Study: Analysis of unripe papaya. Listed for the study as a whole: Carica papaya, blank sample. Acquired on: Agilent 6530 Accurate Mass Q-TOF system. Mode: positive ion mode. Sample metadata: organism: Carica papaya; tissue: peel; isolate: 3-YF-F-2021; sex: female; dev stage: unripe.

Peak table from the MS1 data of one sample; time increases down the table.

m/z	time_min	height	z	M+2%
924.013	39.45	2.3e3	-	-
528.410	39.47	2.3e3	1	-
484.384	39.47	2.1e3	-	-
502.408	39.48	1.6e3	-	-
239.129	39.49	1.6e3	-	-
246.241	39.49	1.2e3	-	-
158.963	39.49	1.4e3	-	-
141.113	39.50	1.3e3	-	-
524.453	39.51	1.3e3	-	-
218.210	39.52	1.8e3	-	-
408.312	39.52	2.0e3	-	-
502.410	39.55	1.5e3	-	-
616.462	39.56	1.8e3	-	-
239.131	39.56	1.2e3	-	-
408.314	39.58	1.5e3	-	-
396.330	39.59	2.2e3	-	-
427.373	39.60	1.5e3	-	-
246.241	39.60	1.3e3	-	-
480.425	39.60	1.4e3	-	-
924.015	39.62	2.0e3	-	-
391.282	39.64	1.5e3	-	-
528.411	39.65	1.8e3	-	-
436.397	39.66	1.3e3	-	-
274.274	39.67	1.8e3	-	-
218.211	39.67	1.7e3	-	-
274.271	39.73	1.8e3	-	-
408.309	39.73	1.8e3	-	-
218.212	39.75	1.9e3	-	-
391.284	39.76	1.5e3	-	-
391.288	39.77	1.3e3	-	-
660.491	39.80	1.3e3	-	-
484.386	39.81	1.6e3	-	-
748.037	39.82	1.6e3	-	-
440.358	39.85	2.2e3	-	-
158.964	39.86	1.8e3	-	-
408.311	39.88	1.8e3	-	-
694.141	39.88	2.2e3	-	-
218.210	39.88	2.1e3	-	-
748.039	39.88	1.7e3	-	-
616.466	39.88	1.7e3	-	-
142.097	39.90	1.5e3	-	-
239.127	39.92	1.6e3	-	-
694.139	39.94	1.6e3	-	-
408.309	39.96	1.9e3	-	-
246.243	39.96	1.4e3	-	-
424.360	39.98	1.2e3	-	-
396.331	40.00	2.2e3	-	-
694.142	40.00	2.0e3	-	-
115.086	40.07	2.6e3	-	-
158.963	40.08	1.4e3	-	-
352.305	40.08	1.7e3	-	-
239.131	40.10	1.2e3	-	-
239.127	40.11	1.4e3	-	-
408.313	40.13	1.7e3	-	-
141.113	40.15	1.5e3	-	-
748.038	40.16	1.8e3	-	-
607.291	40.17	2.6e3	-	-
572.437	40.17	1.5e3	-	-
239.130	40.17	1.4e3	-	-
440.358	40.19	2.2e3	-	-
600.453	40.20	1.2e3	-	-
408.307	40.21	2.2e3	-	-
484.383	40.22	2.5e3	1	-
528.410	40.23	2.2e3	1	-
694.141	40.24	2.1e3	-	-
274.274	40.24	2.0e3	-	-
924.014	40.27	2.0e3	-	-
239.129	40.28	1.8e3	-	-
408.307	40.30	1.9e3	-	-
246.242	40.32	1.3e3	-	-
371.314	40.33	1.6e3	-	-
142.098	40.35	1.3e3	-	-
396.331	40.39	1.9e3	-	-
616.463	40.40	1.5e3	-	-
924.016	40.40	2.2e3	-	-
352.308	40.42	1.4e3	-	-
694.141	40.43	2.1e3	-	-
230.247	40.43	1.2e3	-	-
218.209	40.44	1.7e3	-	-
352.305	40.44	1.4e3	-	-
408.308	40.44	1.8e3	-	-
279.158	40.45	1.9e3	-	-
572.435	40.46	1.8e3	-	-
393.291	40.47	2.6e3	-	-
113.132	40.48	1.2e3	-	-
429.239	40.49	1.4e3	-	-
246.242	40.50	1.5e3	-	-
572.441	40.50	1.4e3	-	-
279.160	40.51	2.0e3	-	-
436.341	40.52	1.3e3	-	-
408.309	40.53	2.0e3	-	-
528.410	40.54	1.6e3	-	-
424.283	40.55	1.2e3	-	-
445.411	40.58	1.7e3	-	-
158.964	40.59	1.6e3	-	-
748.037	40.60	1.9e3	-	-
218.211	40.60	1.8e3	-	-
440.358	40.62	2.1e3	-	-
158.963	40.64	1.3e3	-	-
352.304	40.64	1.4e3	-	-
